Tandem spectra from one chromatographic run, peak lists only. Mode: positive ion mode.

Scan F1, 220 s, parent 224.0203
207.1325 14
206.2540 197
195.9218 34
182.1065 286
178.0692 999
177.0094 503
168.0722 30
165.0149 115
163.1721 90
162.0238 22
135.0828 26
116.0932 45
106.0407 22
102.9659 83
97.0742 11
82.1042 41

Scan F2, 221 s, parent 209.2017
194.1405 30
191.1619 999
181.1178 53
177.1339 186
173.1829 80
167.1156 125
163.1475 204
155.0338 15
153.1485 92
152.1782 56
150.9044 79
149.0338 233
136.9432 10
135.1509 70
126.8765 25
125.0163 37
123.0398 38
121.0789 36
119.0924 26
110.9403 92
107.1169 35
98.9045 26
95.0455 28

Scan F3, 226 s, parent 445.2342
437.4143 130
436.4394 400
428.2825 764
427.2257 779
426.2239 135
424.0195 85
417.3890 110
409.1839 88
403.7208 169
390.1990 87
387.1500 999
385.1359 124
382.0342 273
377.3800 146
374.1285 84
371.1164 162
362.9035 88
360.1451 375
348.2571 119
345.1222 139
340.2520 169
339.1542 325
333.1120 360
331.1835 106
315.0044 193
308.9574 88
263.0513 110
129.0893 104

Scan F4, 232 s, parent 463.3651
455.3490 42
454.4550 98
446.2313 191
445.2303 257
427.2044 66
424.9578 47
417.8880 40
404.9796 98
403.0842 84
401.0240 34
399.1459 33
378.1045 32
376.2736 999
369.8479 31
365.1674 38
359.3700 30
347.3340 79
345.1525 26
343.2541 54
338.2332 35
331.2939 48
328.8911 41
298.7643 29
294.0295 37
285.2928 30
251.8946 39
227.1706 47
199.1056 49

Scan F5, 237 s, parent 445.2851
428.3213 70
427.3306 116
426.4678 16
417.1156 11
409.1295 26
404.3147 12
401.0651 17
387.2225 999
386.0426 51
384.9864 36
382.3304 19
381.3455 10
371.0681 11
369.3430 28
363.1764 10
360.1498 48
351.2325 20
342.1931 10
339.2337 33
333.1582 61
331.2743 13
299.2437 11
281.1620 111
275.2450 13
245.1816 11
237.2643 14
173.1311 17

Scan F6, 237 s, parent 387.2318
370.1048 154
369.2175 999
355.2974 135
352.1668 90
351.2648 272
331.1657 197
329.1331 221
327.2523 103
314.0210 114
305.2758 139
299.2310 109
293.9159 55
290.1860 94
285.1914 64
284.2290 77
283.0938 59
281.0682 559
275.3106 60
259.0382 62
251.8781 65
245.2105 190
233.1439 54
229.1224 86
215.1500 97
165.0121 85
163.1246 79
152.1792 87
109.0513 53

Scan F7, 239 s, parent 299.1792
282.2426 161
281.2086 617
280.1070 78
272.1045 13
271.2611 54
264.2053 34
263.2817 155
257.0748 22
253.1491 999
243.1160 24
239.1257 74
235.2304 23
227.1782 15
225.2206 87
221.1244 18
218.0837 23
217.1303 390
216.0138 16
211.1574 19
199.0828 63
189.1482 22
183.1175 17
159.1698 109
158.1851 74
153.1815 17
140.0750 14
125.0887 14
117.1260 18

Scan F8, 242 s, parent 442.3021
425.1815 999
423.6596 32
393.1701 10
349.2112 11
341.1107 320
323.2381 15
279.1219 36
265.1959 22
261.0940 24
253.0991 14
235.0055 78
221.1640 10
217.0531 110
191.0738 17
177.1019 18
173.0346 102
147.0177 21
132.9988 21
102.9839 84

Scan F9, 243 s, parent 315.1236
299.2062 15
298.1956 37
297.2459 111
287.1519 20
283.1745 16
279.2662 22
269.1684 221
256.9931 34
255.1936 17
251.2662 16
241.1311 19
227.2202 66
225.2220 10
199.1903 10
187.1471 999
149.0257 373
111.0880 15

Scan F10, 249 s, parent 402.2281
393.6930 140
385.2716 999
384.3095 643
370.1566 220
367.1658 272
366.3347 435
364.2793 71
360.2466 114
357.3795 113
356.3301 183
355.2816 68
354.3940 134
344.0465 142
340.4160 127
331.3927 113
330.3035 101
329.0258 232
325.1718 160
307.1608 79
300.3219 71
296.2658 137
253.2205 102
235.2596 72
218.1880 115
149.0760 77
111.0565 78
110.0801 76
104.9291 72

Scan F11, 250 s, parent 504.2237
487.1540 519
486.1871 98
447.0755 15
446.4320 14
375.1945 16
365.1896 180
337.0831 35
321.0313 80
148.9589 999
105.0165 24

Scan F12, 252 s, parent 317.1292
300.2239 60
299.2681 451
289.2599 55
281.2686 50
275.2374 108
272.8991 49
271.8232 149
271.1772 999
269.9414 36
261.1151 35
259.0582 79
257.1547 91
256.1078 56
255.2596 109
253.2930 235
243.1891 58
239.1468 125
231.1966 43
230.0960 51
215.1297 133
211.1848 56
201.1853 58
198.0959 63
189.1640 43
158.9391 62
150.1573 225
149.1298 107
105.0882 95

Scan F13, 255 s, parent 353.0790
337.1556 52
336.2292 133
335.2497 999
325.2688 69
318.3709 77
317.2022 262
310.2527 59
305.2711 203
299.3024 96
297.1437 97
293.0991 237
281.2349 100
280.2221 99
279.2226 49
277.2039 87
275.1938 54
261.2026 88
255.1252 67
247.2215 92
241.2343 71
239.2330 118
216.1510 71
215.0898 87
213.0933 50
191.1031 55
183.1154 60
143.0107 57
109.0525 88

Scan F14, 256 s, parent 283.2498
266.2572 164
251.2016 16
248.2465 184
225.1985 26
213.2035 17
199.1892 17
194.0098 247
181.1901 16
177.1638 16
164.1517 32
150.1360 39
149.1323 39
136.1202 26
135.1165 34
129.1105 27
128.1063 27
124.1203 16
123.1160 35
121.1010 17
116.0708 999
114.0910 49
112.1199 28
111.1168 38
109.1010 31
98.1045 26
97.1010 46
97.0645 19
95.0853 49

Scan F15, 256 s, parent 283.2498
266.2272 999
265.1483 194
255.0550 30
251.1595 129
248.2331 491
247.1538 103
241.1690 85
233.1479 32
227.1941 40
224.9267 27
223.1188 48
213.1189 29
199.2314 37
194.0121 56
185.1574 26
184.1633 26
178.1703 43
169.2194 19
167.0775 20
156.1859 30
152.1276 18
151.1675 28
137.1183 31
133.0506 39
129.1548 20
122.0405 20
115.9996 714
97.0742 23

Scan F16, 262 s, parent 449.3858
441.3230 24
440.7080 39
432.2359 118
431.1375 105
430.3392 16
419.2920 18
412.9887 51
411.2899 17
408.1841 18
404.8361 23
399.4319 13
393.4381 14
391.1573 37
387.1870 30
355.0711 57
349.2423 13
343.2100 60
320.1736 13
296.9221 13
296.2214 21
282.9991 26
253.1333 16
225.1646 999
197.1784 20
172.9693 12
158.9918 20
156.9348 15
107.0882 13

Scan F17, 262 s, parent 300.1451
300.1457 999
282.2777 15
282.1855 8
281.7787 8
254.1994 10
221.7824 7
217.9937 29
216.9901 17
216.1244 8
199.9334 8
197.7801 7
138.8450 7
112.1117 9
109.0405 8

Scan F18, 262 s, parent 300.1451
283.0781 718
282.1667 999
281.1378 123
268.1418 59
265.1160 53
263.8472 261
258.1074 139
255.0563 42
254.1947 801
242.2445 110
225.0840 45
217.9383 211
217.0747 96
216.1865 170
200.1227 119
199.0249 56
197.1972 57
195.0264 46
194.1024 57
193.0983 349
179.0356 57
160.1594 53
158.9851 150
145.9299 91
142.1076 42
140.1001 54
126.1425 59
123.1154 58

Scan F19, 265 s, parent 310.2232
285.9492 263
285.3247 278
256.0991 289
244.8742 287
238.0225 346
229.9483 262
228.1388 329
223.2254 355
187.7990 269
187.0628 271
142.9390 999
107.9447 320
103.0395 945

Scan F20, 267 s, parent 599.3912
582.1505 104
581.2504 61
564.4518 25
562.6127 21
555.0595 29
546.9932 57
541.1726 45
538.4368 47
501.4360 24
499.3139 290
467.3350 643
459.2943 31
431.1395 28
416.3173 546
385.2105 981
345.3748 31
311.0692 72
309.3085 23
302.1448 203
298.1461 999
284.2774 42
242.1050 42
227.2489 19
216.0277 532
201.9986 45
184.0775 198
166.1345 92
159.0066 61

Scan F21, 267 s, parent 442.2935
442.2939 532
424.2878 13
184.0740 143
124.9998 14
104.1071 999

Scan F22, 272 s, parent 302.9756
302.9758 999
257.2243 10
200.1352 9
198.9581 30
197.9518 57
169.1024 10
167.9920 9
166.9864 474

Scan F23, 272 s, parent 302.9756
286.2159 118
285.1865 999
284.3466 392
257.2615 266
256.3053 164
248.2978 51
247.2512 68
243.2244 56
236.1674 44
233.2361 58
231.1428 119
224.2230 61
220.2415 106
215.1724 62
214.1114 69
213.1639 70
205.2025 97
202.1781 70
197.9745 118
191.2313 46
190.1817 58
187.1296 59
177.2292 44
162.1069 45
159.1994 44
151.1703 51
149.1588 75
72.1058 192

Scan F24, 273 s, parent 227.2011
220.0358 11
210.1505 156
209.1080 999
199.0492 18
192.2045 26
191.1366 489
185.1432 90
183.1393 72
181.0833 105
168.1942 27
167.1329 50
157.1172 11
155.1055 51
149.0408 46
139.1149 75
135.0773 71
127.0926 39
115.0021 19
113.1002 28
100.0427 45
69.0716 18

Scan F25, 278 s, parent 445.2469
436.8605 158
429.0644 153
428.3422 846
427.3139 999
426.4162 148
416.8268 140
409.3472 237
404.3595 170
391.4222 265
389.3221 118
387.3708 552
386.3683 278
385.1290 485
383.2542 160
360.6988 104
359.7576 287
351.2374 335
346.1980 111
339.2217 142
333.1011 124
315.1947 158
294.3226 158
282.2001 97
280.1879 97
278.1001 166
267.2299 157
249.7180 105
220.8978 164

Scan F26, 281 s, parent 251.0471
233.1198 999
232.2947 44
223.1624 73
219.1420 34
215.1024 281
209.9681 108
209.0683 194
205.1244 110
197.1064 55
195.0879 40
193.0572 65
183.1498 116
177.0878 323
175.1349 60
172.9786 55
169.1913 91
161.2032 44
159.1661 86
153.0198 48
151.1126 36
149.1706 41
134.9107 83
125.1641 81
123.1006 120
121.0526 65
120.1225 47
117.0367 141
109.0738 53

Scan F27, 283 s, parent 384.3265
367.2085 609
366.2721 379
365.3200 243
348.0206 141
337.2938 102
335.7631 188
334.8531 999
328.0570 129
326.0887 141
325.1129 207
324.1689 223
322.2478 324
314.3340 326
258.2380 195
257.1274 310
253.1336 292
247.2253 400
241.1617 503
186.1409 99
183.0958 109
163.1959 235
157.0798 96
145.0752 115
143.0623 124
130.9739 244
105.0893 209
103.0165 132
95.0957 103

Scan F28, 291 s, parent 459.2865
441.2927 999
440.3314 193
439.3646 73
423.2618 138
422.2431 22
359.2085 183
358.2249 70
357.2783 31
341.2607 112
340.1835 59
339.2290 29
331.2476 191
330.2606 96
329.2246 65
323.2057 13
313.2958 23
311.3247 12
231.1405 145
230.1618 147
229.0832 127
213.1651 38
212.1355 40
211.0957 90
194.1280 12
140.9142 11
130.0415 12
129.0095 16
111.0355 15

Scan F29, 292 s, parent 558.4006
549.6934 214
548.3453 48
547.5696 127
546.6511 165
541.3196 999
540.4069 280
538.6078 103
523.1548 78
518.8182 48
509.2184 63
501.2210 62
487.1335 51
457.1817 69
449.3102 48
437.3717 265
429.1669 286
386.2403 75
369.2131 45
323.1973 58
298.1940 57
291.1148 53
289.1314 120
255.1273 66
245.0457 115
234.9989 159
227.1961 184
201.2574 130
116.9829 54

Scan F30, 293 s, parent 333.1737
315.7314 12
315.0882 268
277.0946 226
259.0714 999
258.0059 18
241.0535 21
203.0075 34
185.0009 304

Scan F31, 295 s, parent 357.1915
340.9545 28
340.1508 99
339.2161 962
329.2870 45
321.2087 104
311.2177 50
301.1638 63
299.0791 93
297.0773 91
283.3108 141
265.2531 315
258.2246 104
257.1410 58
254.3174 46
247.2303 87
239.0745 93
229.1338 999
223.2149 50
221.0597 38
217.1533 42
211.1166 135
209.1230 42
201.0964 36
197.1306 28
193.1440 48
180.2065 31
147.1661 39
105.0042 35

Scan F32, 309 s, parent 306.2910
291.2179 195
289.2133 776
288.2537 999
278.2394 339
277.1535 204
272.1486 100
270.0826 105
264.7492 316
263.2686 270
260.2277 702
258.2191 120
250.2539 900
245.1243 140
243.1066 115
236.0934 110
229.2075 97
224.1357 136
219.1492 167
208.2468 108
207.2225 341
204.0811 230
200.9389 100
187.2014 347
180.0633 157
175.1943 155
164.0495 213
125.0882 323
89.1171 150

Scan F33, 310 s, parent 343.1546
328.7119 186
315.0999 401
286.7525 225
261.0151 999
197.0705 192
195.9453 207
192.0567 211
168.1182 178
132.0420 190
131.1214 192
99.9043 182
96.8935 184

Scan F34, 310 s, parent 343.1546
326.2249 173
325.2587 999
324.3854 70
315.1476 91
310.8905 236
309.2568 66
307.2804 162
305.0003 84
301.1949 166
298.1418 142
297.2487 213
287.2046 508
284.9824 565
283.2945 256
279.2569 213
277.2361 89
271.3152 67
269.2323 417
261.1389 213
253.2997 141
243.1566 364
241.1062 70
240.2964 754
239.2313 68
235.1631 77
197.0898 101
185.1679 294
163.2053 609

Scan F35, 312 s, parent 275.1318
257.1316 17
242.9266 318
241.0888 18
215.0456 670
200.8523 272
198.9967 20
173.0148 999
172.1695 19
155.0912 15

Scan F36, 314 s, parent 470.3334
453.3033 999
452.4305 75
377.2099 11
341.1551 396
340.2907 13
323.1955 16
289.2516 11
279.0125 41
265.2002 19
245.1375 102
235.0753 123
201.1054 159
191.1034 18
177.0835 17
157.0898 15
147.0558 16
133.0129 17
117.1159 10
103.0022 95

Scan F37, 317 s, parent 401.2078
383.3102 999
382.1779 99
373.1783 180
365.3284 367
357.2818 45
355.0973 53
343.1062 207
341.8623 57
341.2488 222
339.2053 100
319.3679 44
316.2192 46
303.3502 181
301.2724 132
295.2757 93
267.1918 100
266.3122 43
261.1317 49
257.2923 56
233.2238 44
231.1644 83
217.1551 56
201.1841 43
193.1127 42
189.1296 74
175.0169 40
173.1300 42
159.1158 73

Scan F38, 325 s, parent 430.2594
421.3238 999
413.1667 153
412.2744 138
411.3035 166
384.0457 98
379.3188 38
372.1479 183
371.0762 32
368.8482 65
365.6971 134
365.0913 210
349.1943 34
348.2113 118
345.2236 87
342.9996 56
336.1989 35
331.2787 76
325.1509 34
324.2341 88
311.2838 33
296.9517 42
279.2643 32
263.0761 40
216.1896 65
211.1349 30
208.9433 49
183.9633 38
183.0730 39

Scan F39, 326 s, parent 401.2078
392.3031 32
383.3409 999
382.6823 44
365.4212 270
356.4222 48
355.4085 73
343.3039 110
341.1919 147
340.3268 32
325.3754 34
316.1778 36
301.2365 112
298.2735 118
295.0089 69
271.1699 92
245.0610 30
233.1939 72
229.2269 39
222.0707 42
219.2385 48
208.1723 47
199.1546 71
191.2297 84
189.2184 29
187.1964 42
179.2158 55
119.1221 37
109.1100 65

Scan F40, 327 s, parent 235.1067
235.1057 999
153.0285 173
152.0367 56
151.0328 37

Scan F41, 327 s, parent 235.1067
217.8620 18
217.1559 215
193.9802 999
192.2124 59
189.1194 78
176.1038 12
175.1014 17
153.2015 141
151.9373 26
151.1085 24
149.1271 39
133.0109 29
132.0261 59
118.0752 571
94.8765 14

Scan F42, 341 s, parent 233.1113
218.0722 250
215.1697 999
204.0835 81
201.2092 36
197.0475 110
177.1727 102
174.0999 185
173.0187 500
171.1950 144
163.2053 196
161.2089 13
159.2059 29
135.1041 59
108.1376 34
100.0965 26

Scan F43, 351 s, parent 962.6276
945.5567 999
944.8946 141
944.0712 28
927.5408 18
901.5181 25
900.6122 11
857.5608 27
813.4284 10
751.5658 19
725.5208 16
719.3571 43
663.4738 20
613.2798 16
575.2574 21
573.2142 12
569.2990 13
487.2914 17
481.1785 30
463.2583 11
437.3007 23
403.3098 16
393.1122 12
359.2539 45
355.1792 11
331.1080 14
287.0679 23
271.1200 13
227.0707 395

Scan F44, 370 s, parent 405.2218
397.0282 41
388.2074 143
387.2556 329
377.2755 37
373.1331 36
369.2434 144
367.2708 72
364.3295 44
363.1954 38
359.3195 39
349.3031 35
347.0777 112
345.2121 88
343.3029 46
331.2546 36
328.1797 147
327.1835 999
317.2721 48
313.3513 36
310.9525 51
302.9052 66
299.2950 126
293.0486 48
271.2915 33
254.2186 36
249.1666 76
217.2014 45
159.1538 37

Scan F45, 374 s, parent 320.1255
320.1266 999
275.0672 215
240.0491 35
231.1407 39
201.9616 36
196.1274 35
171.9430 35
140.1743 45

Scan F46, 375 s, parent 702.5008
685.4750 999
684.5818 120
667.5521 11
641.3853 12
459.2682 16
403.2858 12
359.2491 34
309.1326 13
271.1385 10
227.1418 467

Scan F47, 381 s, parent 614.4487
597.9682 999
597.3360 977
595.5715 20
509.3585 10
359.2100 25
227.1776 470
173.0992 14

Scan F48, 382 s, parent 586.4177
569.9105 34
569.2202 999
567.6348 33
551.3041 101
528.2278 16
493.3961 15
481.2787 17
429.1503 365
419.1356 15
410.9942 22
385.1259 29
367.0926 22
323.1250 30
317.0650 35
309.1219 17
279.0766 72
273.1313 199
265.0355 39
235.0213 222
229.0862 236
228.1926 48
227.1240 46
221.0489 34
190.9603 51
185.0877 27
177.0178 41
147.0517 40
132.9705 34

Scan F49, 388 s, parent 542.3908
525.2463 999
523.7097 40
507.3406 24
493.0741 15
385.1144 533
367.1619 15
361.2503 15
341.1313 25
323.1192 23
317.1661 19
309.1594 17
297.0596 30
279.0028 73
273.0907 205
265.0591 23
235.0167 236
229.1519 198
227.2040 15
221.0265 27
190.9656 37
185.1403 28
177.0924 31
161.1234 12
146.9714 37
141.0950 16
133.0388 33
117.0912 14
102.9853 20

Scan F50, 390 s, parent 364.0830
347.2880 401
346.3466 999
345.3135 333
336.2588 106
328.1662 83
322.3123 335
307.1941 126
304.7403 135
304.0313 277
287.0419 155
286.0305 336
282.2035 289
281.2846 315
280.0989 81
272.3399 603
262.3141 110
260.1664 293
248.1794 197
246.9925 153
238.2787 124
197.1043 83
174.2140 87
165.1852 196
159.0653 91
126.0821 346
109.1400 78
105.1222 256
98.1123 75

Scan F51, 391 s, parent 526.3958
510.0264 350
509.3795 999
507.5561 12
227.1853 312

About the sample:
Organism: Homo sapiens
Acquired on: LTQ Orbitrap Velos
Treatment: mock infection
Material: cells
Strain: HEK293T-ACE2
Data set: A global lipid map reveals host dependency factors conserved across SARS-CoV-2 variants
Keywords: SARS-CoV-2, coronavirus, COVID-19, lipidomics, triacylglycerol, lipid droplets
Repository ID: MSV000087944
